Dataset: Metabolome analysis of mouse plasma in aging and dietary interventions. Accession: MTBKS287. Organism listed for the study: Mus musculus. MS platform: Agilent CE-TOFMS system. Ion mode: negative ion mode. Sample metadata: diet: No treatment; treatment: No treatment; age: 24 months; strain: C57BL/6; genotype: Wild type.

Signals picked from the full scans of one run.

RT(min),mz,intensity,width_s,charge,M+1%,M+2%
2.43,118.616,1.9e3,13,-,-,-
2.44,120.173,7.3e3,8,-,-,-
2.44,121.336,2.1e3,7,-,-,-
2.44,118.794,1.7e3,5,-,-,-
2.46,61.464,1.8e3,6,-,-,-
2.47,61.090,3.1e3,8,-,-,-
2.47,123.994,2.1e3,9,-,-,-
2.47,155.005,1.7e3,38,-,-,-
2.48,59.950,7.4e3,4,-,-,-
2.48,60.415,4.5e3,5,-,-,-
2.48,92.460,2.3e3,12,-,-,-
2.49,60.185,6.8e3,44,-,-,-
2.51,60.094,9.5e3,7,-,-,-
2.51,60.374,4.8e3,4,-,-,-
2.51,120.524,3.8e3,13,-,-,-
2.51,106.022,2.1e3,23,-,-,-
2.52,92.314,3.4e3,9,-,-,-
2.52,61.829,1.5e3,5,-,-,-
2.53,77.994,4.3e3,15,-,-,-
2.53,120.869,2.7e3,11,-,-,-
2.55,60.578,3.6e3,9,-,-,-
2.56,119.715,1.1e4,3,-,-,-
2.56,58.910,4.1e3,8,-,-,-
2.56,120.748,2.9e3,5,-,-,-
2.56,121.176,2.4e3,6,-,-,-
2.57,60.121,8.8e3,5,-,-,-
2.57,122.041,2.8e3,6,-,-,-
2.57,120.946,2.5e3,6,-,-,-
2.58,194.984,2.2e3,51,-,-,-
2.61,119.924,7.4e3,5,-,-,-
2.61,60.551,3.6e3,4,-,-,-
2.61,94.992,1.5e3,21,-,-,-
2.62,59.779,1.0e4,9,-,-,-
2.63,120.991,2.5e3,5,-,-,-
2.64,61.377,2.0e3,5,-,-,-
2.64,118.642,1.9e3,11,-,-,-
2.65,60.438,4.3e3,5,-,-,-
2.65,61.518,1.8e3,13,-,-,-
2.66,119.561,1.5e4,7,-,-,-
2.66,117.996,1.6e3,4,-,-,-
2.66,61.738,1.5e3,7,-,-,-
2.67,92.219,4.4e3,12,-,-,-
2.67,92.292,3.4e3,5,-,-,-
2.68,92.133,1.1e4,45,-,-,-
2.68,92.163,5.7e3,11,-,-,-
2.68,92.191,4.9e3,17,-,-,-
2.68,61.272,2.3e3,3,-,-,-
2.71,61.090,3.2e3,6,-,-,-
2.71,121.279,2.2e3,6,-,-,-
2.72,119.772,9.3e3,7,-,-,-
2.72,120.243,5.6e3,5,-,-,-
2.72,58.972,4.4e3,5,-,-,-
2.72,120.562,3.7e3,5,-,-,-
2.72,121.311,2.1e3,7,-,-,-
2.73,118.965,1.8e3,12,-,-,-
2.74,60.691,3.2e3,6,-,-,-
2.74,144.997,2.0e3,11,-,-,-
2.75,77.995,4.3e3,65,-,-,-
2.75,92.404,2.6e3,7,-,-,-
2.75,61.327,2.1e3,9,-,-,-
2.76,91.035,2.7e3,11,-,-,-
2.76,77.024,1.9e3,5,-,-,-
2.77,120.485,4.1e3,5,-,-,-
2.77,123.994,2.1e3,14,-,-,-
2.78,60.089,1.0e4,6,-,-,-
2.78,61.236,2.4e3,6,-,-,-
2.81,61.145,2.4e3,9,-,-,-
2.81,61.391,2.1e3,5,-,-,-
2.81,294.976,1.6e3,5,-,-,-
2.82,121.253,2.1e3,4,-,-,-
2.82,118.857,1.7e3,12,-,-,-
2.83,59.824,9.8e3,3,-,-,-
2.83,60.211,6.3e3,8,-,-,-
2.83,58.714,4.0e3,7,-,-,-
2.84,60.356,5.0e3,8,-,-,-
2.84,61.500,1.7e3,7,-,-,-
2.85,120.894,2.6e3,5,-,-,-
2.85,62.029,2.4e3,6,-,-,-
2.85,118.249,2.0e3,5,-,-,-
2.86,118.370,2.0e3,5,-,-,-
2.87,60.628,3.5e3,5,-,-,-
2.88,59.626,1.5e4,8,-,-,-
2.88,106.021,1.9e3,17,-,-,-
2.89,119.988,6.3e3,14,-,-,-
2.89,61.291,2.1e3,6,-,-,-
2.91,120.920,2.5e3,4,-,-,-
2.91,123.989,2.0e3,5,-,-,-
2.91,155.004,1.6e3,23,-,-,-
2.93,60.093,9.9e3,18,-,-,-
2.93,61.090,3.0e3,4,-,-,-
2.93,121.304,2.0e3,7,-,-,-
2.93,121.394,2.0e3,6,-,-,-
2.93,118.717,1.6e3,5,-,-,-
2.95,61.245,2.3e3,7,-,-,-
2.95,61.600,1.7e3,6,-,-,-
2.96,92.650,1.6e3,7,-,-,-
2.97,59.983,1.6e4,35,-,-,-
2.98,61.332,2.0e3,8,-,-,-
2.99,60.166,6.7e3,13,-,-,-
2.99,60.591,3.6e3,6,-,-,-
